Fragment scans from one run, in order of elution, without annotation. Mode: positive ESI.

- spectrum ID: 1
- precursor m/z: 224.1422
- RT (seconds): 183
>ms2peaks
> (78.0487,122)
> (79.0576,88)
> (91.0554,410)
> (93.0686,686)
> (94.0739,119)
> (94.0947,94)
> (107.0498,110)
> (120.0521,97)
> (121.0644,514)
> (126.0064,88)
> (132.0680,88)
> (149.0271,100)
> (152.9812,113)
> (163.0068,88)
> (165.0541,999)
> (166.0583,326)
> (175.1166,85)
> (183.0130,88)
> (206.0778,88)
> (218.9595,85)
> (220.8869,103)
> (222.1195,85)

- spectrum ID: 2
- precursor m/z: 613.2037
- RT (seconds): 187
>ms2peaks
> (130.0500,124)
> (131.0454,149)
> (155.0795,139)
> (162.0188,91)
> (177.0339,578)
> (177.0470,122)
> (179.0505,85)
> (185.0404,151)
> (199.0714,139)
> (209.0152,176)
> (211.0179,104)
> (231.0423,999)
> (231.0674,130)
> (235.0188,348)
> (265.0320,82)
> (355.0776,284)
> (484.1156,724)
> (484.1614,209)
> (485.1154,346)
> (486.1165,155)
> (538.1121,103)
> (595.1437,152)

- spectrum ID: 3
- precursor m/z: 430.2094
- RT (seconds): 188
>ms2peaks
> (81.0435,40)
> (84.0426,63)
> (118.0788,44)
> (121.0522,73)
> (121.0759,470)
> (130.0525,86)
> (130.0601,68)
> (136.0587,110)
> (137.0714,222)
> (147.0908,48)
> (175.0884,56)
> (186.1027,66)
> (187.0884,74)
> (232.1062,163)
> (232.1291,45)
> (233.0906,42)
> (250.1157,999)
> (250.1362,177)
> (251.1220,121)
> (266.1161,252)
> (266.1387,107)
> (267.1184,45)

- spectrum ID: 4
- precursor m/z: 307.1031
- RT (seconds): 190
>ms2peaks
> (84.0444,999)
> (85.0404,203)
> (130.0500,733)
> (131.0451,127)
> (139.0317,86)
> (140.0189,104)
> (142.0336,90)
> (142.0505,147)
> (162.0210,115)
> (177.0335,549)
> (179.0481,324)
> (185.0369,243)
> (199.0737,81)
> (209.0042,77)
> (211.0212,130)
> (231.0442,873)
> (233.0546,136)
> (235.0208,545)
> (243.0443,239)
> (245.0565,85)
> (257.0784,239)
> (291.0648,111)

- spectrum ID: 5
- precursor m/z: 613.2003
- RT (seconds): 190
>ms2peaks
> (130.0518,127)
> (131.0463,75)
> (153.0644,51)
> (155.0802,49)
> (162.0219,74)
> (177.0329,444)
> (178.0355,50)
> (179.0490,158)
> (185.0364,76)
> (199.0700,118)
> (209.0050,53)
> (231.0425,999)
> (232.0471,128)
> (235.0177,261)
> (265.0304,49)
> (288.0642,118)
> (355.0735,368)
> (484.1183,571)
> (484.1591,81)
> (485.1213,126)
> (486.1104,53)
> (538.1245,87)

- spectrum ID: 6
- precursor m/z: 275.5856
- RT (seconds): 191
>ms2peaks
> (88.9687,90)
> (98.0331,60)
> (102.9449,60)
> (136.9522,174)
> (144.0627,59)
> (146.0206,57)
> (148.9921,129)
> (153.9464,60)
> (158.9720,431)
> (158.9881,59)
> (174.9903,90)
> (176.9834,999)
> (177.0444,62)
> (194.9940,193)
> (195.9921,90)
> (199.9944,105)
> (202.9988,324)
> (218.0206,90)
> (236.0415,90)
> (237.0317,81)
> (253.8766,72)
> (259.1586,67)

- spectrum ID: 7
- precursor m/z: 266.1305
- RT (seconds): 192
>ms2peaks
> (84.0438,573)
> (92.0495,770)
> (92.0687,109)
> (93.0534,62)
> (102.0548,78)
> (120.0462,315)
> (121.0516,300)
> (129.0668,73)
> (130.0513,334)
> (130.0643,137)
> (131.0617,70)
> (132.0659,90)
> (137.0718,999)
> (138.0763,142)
> (147.0895,211)
> (175.0866,670)
> (176.0902,138)
> (203.0826,271)
> (203.1141,53)
> (204.0901,75)
> (248.1030,311)
> (249.0903,136)

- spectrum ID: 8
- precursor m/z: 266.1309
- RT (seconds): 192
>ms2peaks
> (84.0443,746)
> (84.0573,103)
> (92.0488,746)
> (93.0522,74)
> (120.0446,432)
> (121.0516,299)
> (122.0582,73)
> (129.0645,78)
> (130.0492,270)
> (130.0632,155)
> (131.0539,74)
> (137.0712,999)
> (138.0751,156)
> (145.0756,56)
> (147.0916,284)
> (175.0866,775)
> (176.0872,165)
> (186.0508,61)
> (203.0821,383)
> (221.0919,73)
> (248.1007,226)
> (249.0843,106)

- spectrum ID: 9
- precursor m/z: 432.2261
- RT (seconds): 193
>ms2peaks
> (84.0443,44)
> (121.0756,546)
> (159.0919,42)
> (187.0878,63)
> (232.1081,302)
> (233.0892,31)
> (233.1098,42)
> (250.1172,999)
> (250.1450,75)
> (251.1189,147)
> (266.1105,44)
> (430.1809,59)

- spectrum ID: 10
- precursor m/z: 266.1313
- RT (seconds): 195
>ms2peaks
> (84.0447,665)
> (92.0496,611)
> (102.0538,59)
> (109.0781,74)
> (120.0447,443)
> (121.0526,219)
> (130.0495,411)
> (130.0655,134)
> (131.0526,62)
> (131.0609,101)
> (132.0680,63)
> (137.0710,999)
> (138.0735,110)
> (145.0762,56)
> (147.0923,255)
> (175.0876,736)
> (175.1038,111)
> (176.0883,130)
> (203.0824,413)
> (221.0928,58)
> (248.1026,183)
> (249.0865,170)

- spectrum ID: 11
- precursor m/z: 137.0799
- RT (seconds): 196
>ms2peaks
> (91.0547,218)
> (92.0494,999)
> (93.0507,260)
> (103.0521,193)
> (108.0658,311)
> (120.0431,336)
> (120.0655,218)
> (121.0522,218)
> (135.0133,201)

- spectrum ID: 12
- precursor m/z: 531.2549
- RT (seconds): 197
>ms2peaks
> (130.0495,40)
> (137.0704,146)
> (147.0926,37)
> (175.0866,87)
> (203.0812,98)
> (248.1010,45)
> (249.0873,52)
> (266.1136,999)
> (267.1154,117)

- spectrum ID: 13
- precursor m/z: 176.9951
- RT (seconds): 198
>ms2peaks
> (98.9096,90)
> (98.9735,194)
> (104.0584,153)
> (106.9927,187)
> (125.0045,631)
> (125.1127,76)
> (131.0268,180)
> (131.0601,236)
> (131.9800,160)
> (132.0697,201)
> (132.9914,194)
> (136.9645,201)
> (138.1207,76)
> (141.0942,215)
> (147.0899,173)
> (158.1765,97)
> (175.0417,173)
> (175.0876,999)

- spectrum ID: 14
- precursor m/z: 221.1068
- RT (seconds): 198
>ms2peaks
> (84.9581,130)
> (94.0653,333)
> (103.0539,207)
> (105.0304,130)
> (107.9506,184)
> (130.0645,999)
> (132.0469,387)
> (133.9482,145)
> (136.9514,218)
> (136.9847,180)
> (144.9589,180)
> (148.9962,230)
> (153.9551,172)
> (155.9683,145)
> (157.0756,605)
> (158.0623,624)
> (159.0943,126)
> (162.9730,287)
> (175.0881,704)
> (176.0729,203)
> (193.0587,142)
> (203.0804,172)

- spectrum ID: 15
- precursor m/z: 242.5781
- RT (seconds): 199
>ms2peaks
> (105.9408,442)
> (106.9421,403)
> (115.0532,519)
> (116.0718,519)
> (117.0718,557)
> (119.9816,365)
> (128.1081,538)
> (131.9695,461)
> (139.0813,480)
> (139.9890,653)
> (155.9741,999)
> (159.9702,480)
> (163.0400,538)
> (171.0925,596)
> (172.9860,500)
> (174.9870,423)
> (177.9540,557)
> (186.9354,519)
> (192.9630,519)
> (211.0986,500)
> (213.8567,423)
> (226.0310,538)

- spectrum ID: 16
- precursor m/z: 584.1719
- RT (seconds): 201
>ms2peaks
> (131.9483,250)
> (164.0522,218)
> (219.0207,218)
> (248.0187,211)
> (249.0806,218)
> (256.0383,275)
> (261.0201,230)
> (265.0208,346)
> (266.1133,999)
> (278.0295,269)
> (318.0317,218)
> (338.0533,263)
> (388.9120,288)
> (420.0899,269)
> (420.1069,237)
> (449.0591,237)
> (449.0768,218)
> (486.1194,224)
> (517.9567,237)
> (561.9824,230)
> (567.1235,307)
> (568.1470,256)

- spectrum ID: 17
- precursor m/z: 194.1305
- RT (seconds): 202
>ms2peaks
> (102.9495,117)
> (107.0487,239)
> (113.8527,61)
> (125.0049,141)
> (135.0441,999)
> (135.0498,872)
> (135.1717,56)
> (136.0488,98)
> (136.0934,52)
> (149.0738,117)
> (151.1633,56)
> (154.1649,75)
> (158.9746,174)
> (168.9647,56)
> (191.0116,169)

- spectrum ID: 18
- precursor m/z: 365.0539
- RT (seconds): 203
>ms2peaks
> (92.0669,260)
> (132.0838,260)
> (140.0126,302)
> (152.0570,512)
> (160.0031,311)
> (160.9902,260)
> (167.9696,411)
> (173.9881,252)
> (189.0890,243)
> (204.0785,252)
> (223.0787,269)
> (226.8719,252)
> (227.9938,260)
> (239.9940,252)
> (243.0677,294)
> (254.8859,269)
> (265.9974,479)
> (266.1092,999)
> (267.1071,252)
> (296.9649,252)
> (304.1169,302)
> (324.9237,294)

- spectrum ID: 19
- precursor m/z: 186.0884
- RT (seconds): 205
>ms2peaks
> (97.0503,144)
> (112.0787,685)
> (112.9561,131)
> (113.0798,150)
> (116.9724,170)
> (118.9693,170)
> (122.9917,91)
> (132.9843,196)
> (140.0732,999)
> (140.1575,85)
> (141.0851,202)
> (148.9691,542)
> (149.0159,131)
> (160.9747,163)
> (161.9687,157)
> (163.9718,183)
> (181.1333,78)

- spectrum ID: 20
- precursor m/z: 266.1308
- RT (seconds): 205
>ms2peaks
> (84.0444,470)
> (92.0492,391)
> (92.0624,104)
> (93.0528,100)
> (120.0445,367)
> (120.0536,104)
> (121.0492,161)
> (121.0576,111)
> (129.0638,95)
> (130.0480,362)
> (130.0647,127)
> (131.0646,153)
> (137.0708,631)
> (137.0822,138)
> (138.0739,107)
> (145.0750,72)
> (147.0913,194)
> (175.0865,999)
> (176.0886,93)
> (203.0787,356)
> (248.1033,152)
> (249.0862,135)

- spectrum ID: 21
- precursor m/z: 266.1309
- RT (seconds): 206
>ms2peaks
> (84.0438,532)
> (92.0485,563)
> (92.0588,73)
> (93.0492,80)
> (120.0440,430)
> (121.0511,199)
> (129.0685,97)
> (130.0497,195)
> (130.0686,115)
> (131.0613,107)
> (136.9523,72)
> (137.0725,999)
> (138.0749,110)
> (147.0896,153)
> (175.0849,712)
> (176.0903,65)
> (197.0296,53)
> (201.0848,69)
> (203.0854,414)
> (203.1087,76)
> (204.0837,70)
> (249.0880,72)

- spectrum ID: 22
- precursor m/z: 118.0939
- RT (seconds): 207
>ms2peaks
> (71.8550,940)
> (73.7975,588)
> (78.4666,647)
> (88.5668,647)
> (91.4408,647)
> (96.4991,999)
> (108.0833,940)
> (111.5144,999)

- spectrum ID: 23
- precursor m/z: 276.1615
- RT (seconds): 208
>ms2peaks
> (84.0799,39)
> (88.9475,39)
> (90.9487,52)
> (105.9723,39)
> (108.9732,39)
> (135.9451,52)
> (136.9547,110)
> (148.9899,134)
> (149.0215,231)
> (153.9552,141)
> (158.9727,86)
> (162.9686,55)
> (163.9756,79)
> (176.9844,999)
> (178.9827,50)
> (179.0036,81)
> (194.9934,157)
> (197.0137,42)
> (200.0009,65)
> (203.0015,270)
> (230.1377,127)
> (236.0366,209)

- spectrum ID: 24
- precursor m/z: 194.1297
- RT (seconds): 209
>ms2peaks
> (70.0613,48)
> (96.0395,93)
> (105.0304,97)
> (106.0823,141)
> (107.0496,193)
> (121.0707,101)
> (124.9330,68)
> (125.0015,105)
> (135.0422,999)
> (135.0529,161)
> (136.0559,101)
> (136.8230,48)
> (136.9967,48)
> (152.9869,105)
> (174.1759,109)
> (176.0903,93)

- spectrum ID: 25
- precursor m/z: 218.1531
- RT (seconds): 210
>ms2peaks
> (85.0286,953)
> (86.0551,238)
> (99.0436,218)
> (107.9481,225)
> (113.9611,318)
> (116.9625,212)
> (132.9952,708)
> (138.0577,238)
> (145.1041,212)
> (146.0669,212)
> (148.9922,602)
> (149.0664,212)
> (150.9864,238)
> (153.9882,331)
> (158.9749,483)
> (159.0656,437)
> (169.0742,238)
> (175.9746,218)
> (176.9801,999)
> (177.0558,251)
> (179.0297,225)
> (194.9941,542)

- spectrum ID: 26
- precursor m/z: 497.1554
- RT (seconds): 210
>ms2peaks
> (129.0196,148)
> (180.0636,250)
> (196.0737,121)
> (198.0968,144)
> (215.1031,148)
> (223.0698,156)
> (243.1040,191)
> (251.0657,121)
> (305.0975,328)
> (307.1179,312)
> (369.0867,347)
> (402.4389,140)
> (415.0949,617)
> (415.1440,230)
> (416.0970,246)
> (433.1042,738)
> (434.1139,250)
> (451.1155,269)
> (452.1089,156)
> (461.1059,125)
> (479.1122,999)
> (480.9125,140)

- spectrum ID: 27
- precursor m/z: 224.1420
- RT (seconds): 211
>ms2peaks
> (77.0442,190)
> (77.0640,90)
> (90.9437,107)
> (91.0522,999)
> (91.1029,100)
> (93.0692,494)
> (98.0816,100)
> (103.0480,200)
> (103.0676,100)
> (111.9691,86)
> (119.0511,90)
> (120.0521,93)
> (120.0605,97)
> (121.0656,277)
> (135.0481,183)
> (138.9820,104)
> (149.0242,194)
> (159.0846,90)
> (165.0546,812)
> (177.0343,207)
> (194.1151,93)
> (222.1136,183)

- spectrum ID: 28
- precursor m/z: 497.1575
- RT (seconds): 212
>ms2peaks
> (113.0700,135)
> (115.0870,177)
> (141.0651,106)
> (180.0646,209)
> (242.0590,170)
> (242.0694,190)
> (244.0831,183)
> (259.1241,109)
> (262.1169,106)
> (270.1858,106)
> (287.0857,125)
> (289.1010,222)
> (307.1102,186)
> (331.9704,106)
> (369.0903,125)
> (384.7312,116)
> (386.9774,116)
> (415.1024,813)
> (433.1084,366)
> (461.0957,331)
> (461.1017,257)
> (479.1160,999)

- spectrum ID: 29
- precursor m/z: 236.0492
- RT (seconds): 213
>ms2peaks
> (83.0541,194)
> (107.9799,288)
> (114.9842,208)
> (117.9580,180)
> (119.0762,259)
> (122.9832,230)
> (130.9812,230)
> (130.9952,496)
> (135.9488,251)
> (148.9804,201)
> (154.9929,230)
> (165.0340,201)
> (166.9807,201)
> (175.0222,323)
> (175.0489,367)
> (176.9853,999)
> (178.1010,187)
> (181.0056,230)
> (195.0440,208)
> (196.0458,244)
> (204.0916,194)
> (211.9424,216)

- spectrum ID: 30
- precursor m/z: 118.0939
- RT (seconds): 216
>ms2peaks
> (71.9705,237)
> (94.0516,186)
> (114.0341,203)
> (114.9941,457)
> (118.0968,999)

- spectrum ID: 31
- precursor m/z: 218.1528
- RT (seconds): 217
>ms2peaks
> (85.0288,775)
> (89.9363,163)
> (100.9664,149)
> (119.9850,145)
> (122.9663,168)
> (125.9606,247)
> (132.9954,439)
> (136.9497,434)
> (138.9567,159)
> (144.1028,612)
> (148.9869,490)
> (154.9643,210)
> (158.9765,154)
> (159.9779,154)
> (162.9704,373)
> (165.9902,252)
> (174.0386,149)
> (176.9851,999)
> (177.9888,243)
> (190.0459,154)
> (199.9998,145)
> (209.0153,145)

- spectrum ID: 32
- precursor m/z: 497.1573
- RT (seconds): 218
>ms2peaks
> (96.0440,297)
> (134.0705,346)
> (141.0779,317)
> (170.0809,317)
> (197.0932,307)
> (241.0908,297)
> (244.0855,297)
> (305.0914,534)
> (305.1162,297)
> (323.1093,554)
> (335.9793,425)
> (397.1253,317)
> (405.1274,495)
> (409.1274,366)
> (416.1005,406)
> (420.9155,336)
> (428.1384,297)
> (433.1090,999)
> (451.0954,326)
> (479.0880,663)
> (479.1058,920)
> (479.1285,396)

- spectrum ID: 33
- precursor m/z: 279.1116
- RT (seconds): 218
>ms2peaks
> (90.9494,125)
> (100.9687,211)
> (114.9826,117)
> (125.9608,110)
> (132.9984,108)
> (135.9432,135)
> (147.9759,107)
> (148.9955,130)
> (149.0257,466)
> (151.9623,103)
> (153.9561,504)
> (158.9772,289)
> (158.9867,125)
> (162.9674,134)
> (176.9846,999)
> (178.9983,271)
> (201.0452,177)
> (203.0025,200)
> (205.0149,157)
> (219.0522,242)
> (220.0554,105)
> (236.0283,161)

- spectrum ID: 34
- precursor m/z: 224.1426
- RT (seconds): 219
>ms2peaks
> (77.0506,68)
> (79.0533,132)
> (91.0565,178)
> (93.0744,273)
> (93.0876,76)
> (94.0784,88)
> (95.0460,63)
> (103.0510,115)
> (105.0398,83)
> (118.0361,105)
> (121.0664,341)
> (122.0513,68)
> (123.0647,78)
> (152.9831,71)
> (154.9395,66)
> (162.0583,66)
> (163.0381,58)
> (165.0565,999)
> (165.0792,141)
> (173.0242,85)
> (186.9354,66)
> (197.1297,83)

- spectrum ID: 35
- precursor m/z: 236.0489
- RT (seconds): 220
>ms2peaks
> (97.0081,154)
> (102.9682,125)
> (117.9613,145)
> (125.0011,680)
> (131.0040,154)
> (135.9662,256)
> (140.9997,121)
> (148.9841,121)
> (153.0003,304)
> (153.0115,116)
> (153.9502,111)
> (154.0015,150)
> (158.9669,121)
> (161.9804,125)
> (175.0214,125)
> (176.0355,125)
> (176.9870,999)
> (179.0011,135)
> (180.0225,159)
> (193.9872,130)
> (194.9907,463)
> (209.0109,116)

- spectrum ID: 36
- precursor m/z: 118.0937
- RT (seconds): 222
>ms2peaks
> (87.0306,485)
> (89.0905,371)
> (101.8976,428)
> (113.0684,371)
> (113.9638,999)
> (116.0290,485)

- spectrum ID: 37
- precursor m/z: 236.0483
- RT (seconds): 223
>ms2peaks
> (95.0609,171)
> (106.9642,201)
> (117.9596,274)
> (119.0846,158)
> (120.0571,146)
> (125.0014,591)
> (136.9484,165)
> (148.9897,451)
> (149.1523,201)
> (152.9963,158)
> (161.9278,195)
> (163.0791,177)
> (176.0274,189)
> (176.9847,999)
> (177.0199,189)
> (179.0195,177)
> (179.8436,195)
> (179.9978,152)
> (188.9796,171)
> (193.0265,475)
> (196.0008,189)
> (211.9392,244)

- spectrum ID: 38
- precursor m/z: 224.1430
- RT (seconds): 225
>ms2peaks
> (90.8999,84)
> (91.0547,571)
> (92.0605,208)
> (93.0690,737)
> (94.0733,321)
> (99.0451,91)
> (103.0536,104)
> (118.0428,84)
> (118.9409,84)
> (119.0528,253)
> (121.0656,869)
> (121.0909,107)
> (127.0551,97)
> (135.0471,94)
> (147.0417,94)
> (164.0384,91)
> (165.0561,999)
> (165.0738,146)
> (165.1028,84)
> (166.0602,88)
> (181.0200,91)
> (224.1470,221)

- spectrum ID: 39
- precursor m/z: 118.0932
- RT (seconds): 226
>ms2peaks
> (91.9979,149)
> (103.8649,175)
> (105.0383,999)
> (108.0340,446)

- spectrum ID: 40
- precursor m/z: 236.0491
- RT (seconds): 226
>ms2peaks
> (86.0480,192)
> (88.9692,179)
> (106.9912,173)
> (108.9572,147)
> (117.9580,141)
> (118.0827,224)
> (125.0041,717)
> (135.9434,199)
> (135.9684,186)
> (136.0595,211)
> (153.9565,230)
> (167.9554,166)
> (168.9448,147)
> (176.0680,160)
> (176.9834,999)
> (179.0031,199)
> (188.9249,141)
> (188.9838,192)
> (193.0310,340)
> (195.0024,397)
> (214.1075,211)
> (218.0092,154)

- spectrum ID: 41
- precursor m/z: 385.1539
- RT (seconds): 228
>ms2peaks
> (88.0210,293)
> (88.0403,53)
> (101.0602,52)
> (119.0344,52)
> (120.0487,59)
> (134.0165,67)
> (134.0272,431)
> (136.0217,110)
> (136.0622,999)
> (137.0584,131)
> (182.0575,55)
> (202.1020,60)
> (243.9922,53)
> (250.0760,200)
> (250.0878,95)
> (281.9051,55)
> (283.0011,55)
> (285.9652,55)
> (314.0475,53)
> (336.0467,60)
> (348.9964,53)
> (355.9977,53)

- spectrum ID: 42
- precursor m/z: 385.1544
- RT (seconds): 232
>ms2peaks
> (88.0214,246)
> (88.0340,33)
> (119.0353,44)
> (134.0278,614)
> (135.0329,43)
> (136.0202,30)
> (136.0416,32)
> (136.0631,999)
> (137.0683,108)
> (214.0627,38)
> (250.0719,267)

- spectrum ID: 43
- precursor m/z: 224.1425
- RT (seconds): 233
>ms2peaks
> (79.0540,297)
> (91.0544,781)
> (91.0638,187)
> (93.0690,691)
> (94.9430,128)
> (116.0751,111)
> (119.0518,131)
> (121.0665,401)
> (130.0281,100)
> (130.0648,118)
> (134.0900,107)
> (146.0983,100)
> (149.0402,97)
> (157.0772,111)
> (164.9868,93)
> (165.0563,999)
> (171.0205,111)
> (171.0305,100)
> (186.0762,100)
> (187.0924,100)
> (202.0933,156)
> (224.1409,204)

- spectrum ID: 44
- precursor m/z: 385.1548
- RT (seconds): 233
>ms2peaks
> (88.0207,348)
> (88.0323,51)
> (133.0656,31)
> (134.0269,836)
> (135.0436,31)
> (136.0614,999)
> (137.0446,92)
> (137.0625,70)
> (137.0761,39)
> (152.9736,35)
> (164.0678,31)
> (167.0776,36)
> (177.0716,53)
> (179.0584,35)
> (186.0783,38)
> (250.0746,275)
> (250.1018,56)
> (252.0830,35)
> (302.1473,43)

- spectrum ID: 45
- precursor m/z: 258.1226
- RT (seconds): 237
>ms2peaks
> (95.0213,305)
> (95.0504,79)
> (107.9497,74)
> (112.0507,999)
> (128.0856,69)
> (130.0456,87)
> (132.9561,69)
> (141.0779,72)
> (153.0153,82)
> (157.9756,141)
> (158.9731,118)
> (159.9659,149)
> (170.0150,77)
> (174.9857,131)
> (176.9861,387)
> (177.0281,77)
> (179.0031,85)
> (181.0797,87)
> (186.0992,95)
> (188.9228,82)
> (201.0034,141)
> (219.0313,92)

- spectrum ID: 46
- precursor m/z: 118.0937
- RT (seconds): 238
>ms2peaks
> (71.8823,687)
> (103.8805,749)
> (112.9545,999)

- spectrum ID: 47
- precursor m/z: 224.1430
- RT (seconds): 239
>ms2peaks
> (81.0297,138)
> (91.0535,695)
> (91.0722,124)
> (93.0286,138)
> (93.0699,894)
> (103.0552,119)
> (118.0428,119)
> (119.0461,133)
> (121.0673,385)
> (121.0858,166)
> (122.0682,147)
> (124.0602,133)
> (133.0744,128)
> (143.0741,166)
> (163.0381,147)
> (165.0532,999)
> (165.0792,128)
> (169.0602,128)
> (183.0751,143)
> (196.9750,166)
> (201.9758,133)
> (202.0998,128)

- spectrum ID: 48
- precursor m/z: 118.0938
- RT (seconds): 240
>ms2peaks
> (79.0671,458)
> (90.9101,749)
> (99.0375,458)
> (104.0069,999)

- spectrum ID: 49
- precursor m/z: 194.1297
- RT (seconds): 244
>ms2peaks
> (96.0440,125)
> (105.0665,116)
> (107.0521,192)
> (107.0767,98)
> (122.0597,165)
> (135.0426,999)
> (136.0595,76)
> (136.9412,58)
> (145.0308,49)
> (150.9695,67)
> (155.9702,112)
> (167.0499,125)
> (171.2007,49)

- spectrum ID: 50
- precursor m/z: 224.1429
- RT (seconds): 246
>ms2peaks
> (84.0546,69)
> (90.9481,88)
> (91.0536,999)
> (91.0663,154)
> (91.0825,94)
> (92.0566,77)
> (93.0702,614)
> (95.0460,83)
> (119.0507,162)
> (121.0644,440)
> (121.0825,77)
> (122.0682,69)
> (128.0648,66)
> (145.9097,72)
> (149.0234,83)
> (150.9676,72)
> (165.0546,779)
> (166.0580,259)
> (167.0598,74)
> (176.0782,69)
> (179.1301,72)
> (187.0862,83)

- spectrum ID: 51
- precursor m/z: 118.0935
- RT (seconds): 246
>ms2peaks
> (110.9638,999)

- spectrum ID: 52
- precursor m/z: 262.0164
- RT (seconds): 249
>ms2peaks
> (78.9841,222)
> (113.9613,493)
> (117.9380,229)
> (118.9413,319)
> (136.9529,354)
> (136.9896,222)
> (137.0702,236)
> (141.9575,541)
> (141.9739,250)
> (148.0998,222)
> (148.9883,354)
> (150.0305,291)
> (154.9637,264)
> (158.9778,340)
> (159.9664,999)
> (169.9910,236)
> (176.0538,229)
> (176.9848,937)
> (177.9854,340)
> (188.0031,430)
> (215.0111,229)
> (224.0400,264)

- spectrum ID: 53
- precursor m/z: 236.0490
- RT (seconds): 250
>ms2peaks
> (91.0489,177)
> (106.9913,329)
> (114.0554,195)
> (116.9658,171)
> (125.0075,420)
> (136.9520,335)
> (147.0305,158)
> (148.9879,165)
> (149.9742,165)
> (153.9540,177)
> (160.9747,195)
> (162.9697,177)
> (173.1108,195)
> (174.9951,177)
> (175.0478,201)
> (176.9846,999)
> (193.0012,165)
> (195.0440,165)
> (196.1080,219)
> (218.0544,165)
> (219.0139,207)
> (219.0773,201)

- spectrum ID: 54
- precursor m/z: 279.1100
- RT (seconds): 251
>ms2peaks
> (121.0299,135)
> (135.9448,229)
> (136.9533,230)
> (141.0688,84)
> (148.9884,148)
> (149.0242,436)
> (149.9533,73)
> (153.9560,173)
> (153.9778,81)
> (154.9650,84)
> (158.9742,126)
> (176.9851,999)
> (177.0055,143)
> (178.9990,247)
> (180.9767,78)
> (194.9953,187)
> (201.0346,93)
> (201.0454,126)
> (203.0005,294)
> (204.0007,75)
> (219.0544,319)
> (236.0329,257)

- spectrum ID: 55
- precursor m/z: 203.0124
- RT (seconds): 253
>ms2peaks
> (84.0504,125)
> (84.9585,254)
> (98.0607,412)
> (104.9881,117)
> (113.0684,151)
> (114.9645,87)
> (118.9436,227)
> (119.9749,95)
> (128.0683,98)
> (135.0489,102)
> (136.9484,212)
> (144.0677,999)
> (146.0835,91)
> (154.9910,117)
> (158.1149,87)
> (158.1534,117)
> (158.9842,87)
> (159.9740,98)
> (160.9824,114)
> (163.0478,91)
> (168.9826,95)
> (180.9767,91)

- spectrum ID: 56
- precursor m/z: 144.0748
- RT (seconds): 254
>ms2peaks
> (98.0597,999)
> (99.0633,104)

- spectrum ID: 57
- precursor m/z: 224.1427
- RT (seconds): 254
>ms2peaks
> (77.0385,66)
> (79.0521,70)
> (79.0658,62)
> (91.0540,677)
> (92.0587,84)
> (93.0699,865)
> (94.0752,142)
> (103.0551,146)
> (108.0467,64)
> (117.0271,58)
> (121.0641,519)
> (122.0771,101)
> (123.0393,52)
> (135.0436,64)
> (154.0661,70)
> (163.0400,64)
> (164.0129,54)
> (165.0549,999)
> (166.0562,56)
> (169.0383,62)
> (178.0663,52)
> (209.1282,72)

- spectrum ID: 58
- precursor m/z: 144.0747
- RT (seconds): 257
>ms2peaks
> (84.9609,138)
> (98.0591,999)
> (118.0627,54)
> (118.9426,37)
> (118.9726,39)
> (142.0468,65)
> (144.0719,45)

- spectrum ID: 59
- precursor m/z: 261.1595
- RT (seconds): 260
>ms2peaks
> (86.1105,333)
> (86.1204,279)
> (98.9750,297)
> (116.0652,288)
> (136.9573,351)
> (138.0703,297)
> (148.9841,378)
> (153.9787,324)
> (158.0591,288)
> (159.9656,405)
> (159.9807,999)
> (160.0682,459)
> (173.0907,288)
> (176.9803,648)
> (177.9866,558)
> (178.9995,468)
> (179.0523,342)
> (186.9943,819)
> (195.9987,369)
> (216.1326,324)
> (218.0905,297)
> (222.9918,315)

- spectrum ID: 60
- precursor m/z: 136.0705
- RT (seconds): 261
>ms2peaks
> (70.0050,105)
> (92.0258,304)
> (97.0081,228)
> (107.0482,238)
> (119.0359,999)
> (120.0336,276)

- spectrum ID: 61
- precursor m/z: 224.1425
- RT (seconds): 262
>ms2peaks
> (84.0827,39)
> (91.0544,546)
> (93.0736,272)
> (93.0862,52)
> (103.0536,72)
> (103.0608,66)
> (107.0640,43)
> (115.0515,43)
> (119.0495,95)
> (120.0562,69)
> (121.0637,202)
> (121.0831,84)
> (122.0395,40)
> (125.1110,43)
> (135.0614,45)
> (162.0622,40)
> (165.0562,999)
> (166.0562,61)
> (166.0781,85)
> (171.0565,43)
> (213.0872,42)
> (224.1441,98)

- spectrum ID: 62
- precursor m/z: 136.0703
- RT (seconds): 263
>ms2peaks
> (92.0243,64)
> (92.0375,76)
> (94.0383,87)
> (105.0383,64)
> (107.0520,233)
> (107.0735,67)
> (109.0499,76)
> (113.1303,41)
> (119.0275,189)
> (119.0357,999)
> (119.0595,70)
> (119.0979,38)
> (119.1146,44)
> (122.1003,38)
> (133.9517,163)

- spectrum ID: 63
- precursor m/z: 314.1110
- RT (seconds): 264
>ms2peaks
> (97.0293,341)
> (119.0355,88)
> (136.0620,999)
> (137.0450,81)
> (137.0638,93)
> (143.0174,50)
> (148.0614,61)
> (162.0847,32)
> (164.0555,268)
> (178.0739,35)
> (179.0385,59)
> (190.0691,32)
> (248.0773,39)
> (296.0832,93)
